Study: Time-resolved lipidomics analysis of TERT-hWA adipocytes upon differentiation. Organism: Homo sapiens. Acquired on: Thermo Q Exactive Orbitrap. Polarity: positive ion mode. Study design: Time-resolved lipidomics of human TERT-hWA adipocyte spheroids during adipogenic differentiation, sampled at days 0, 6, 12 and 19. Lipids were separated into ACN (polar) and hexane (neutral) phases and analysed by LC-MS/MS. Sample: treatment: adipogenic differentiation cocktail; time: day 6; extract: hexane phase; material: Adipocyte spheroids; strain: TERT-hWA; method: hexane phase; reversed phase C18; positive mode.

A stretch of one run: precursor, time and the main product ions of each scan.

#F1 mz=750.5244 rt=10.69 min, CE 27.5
strong (>30%): 88.1128
weak (<5%): 88.0764

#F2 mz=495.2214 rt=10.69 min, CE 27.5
strong (>30%): 327.0786 383.1414 439.2043
medium (5-30%): 57.0708 443.1990
weak (<5%): 55.0296 387.1360

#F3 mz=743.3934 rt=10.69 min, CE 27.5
strong (>30%): 80.9486 685.4365
medium (5-30%): 66.0798 97.0080
weak (<5%): 66.0817 726.4616

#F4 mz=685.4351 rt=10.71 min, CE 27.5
strong (>30%): 685.4370
weak (<5%): 685.3135 685.5341 685.5591

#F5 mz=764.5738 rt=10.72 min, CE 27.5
strong (>30%): 102.1283
weak (<5%): 60.0816

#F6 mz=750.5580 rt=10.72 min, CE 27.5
strong (>30%): 88.1127
weak (<5%): 88.0764

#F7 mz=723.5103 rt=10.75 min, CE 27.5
strong (>30%): 60.0817 61.0769 496.2705 552.3329
medium (5-30%): 59.0612 60.0565 61.0850 97.0072 495.2664 551.3293 607.3900 608.3970
weak (<5%): 439.2036 664.4573

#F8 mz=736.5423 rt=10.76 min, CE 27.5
strong (>30%): 74.0972

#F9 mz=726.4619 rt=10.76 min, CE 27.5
strong (>30%): 685.4365
weak (<5%): 97.0086 726.4626

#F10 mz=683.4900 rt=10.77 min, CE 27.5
strong (>30%): 496.2713 497.2736 498.2763 553.3362 554.3394 610.4016
medium (5-30%): 97.0084 440.2073 441.2108 552.3336 557.3306 609.3983 614.3966 666.4654

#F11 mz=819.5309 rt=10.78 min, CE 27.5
strong (>30%): 157.0839 685.4367
weak (<5%): 90.9773 97.0083 530.7346 651.4991 685.5252 726.4598 745.4960

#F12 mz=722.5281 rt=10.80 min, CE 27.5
strong (>30%): 60.0817 495.2671 551.3300 607.3925
medium (5-30%): 59.0613 60.0565 97.0063 439.2036 611.3854 663.4556
weak (<5%): 55.0295 551.2879 555.3254 667.4476
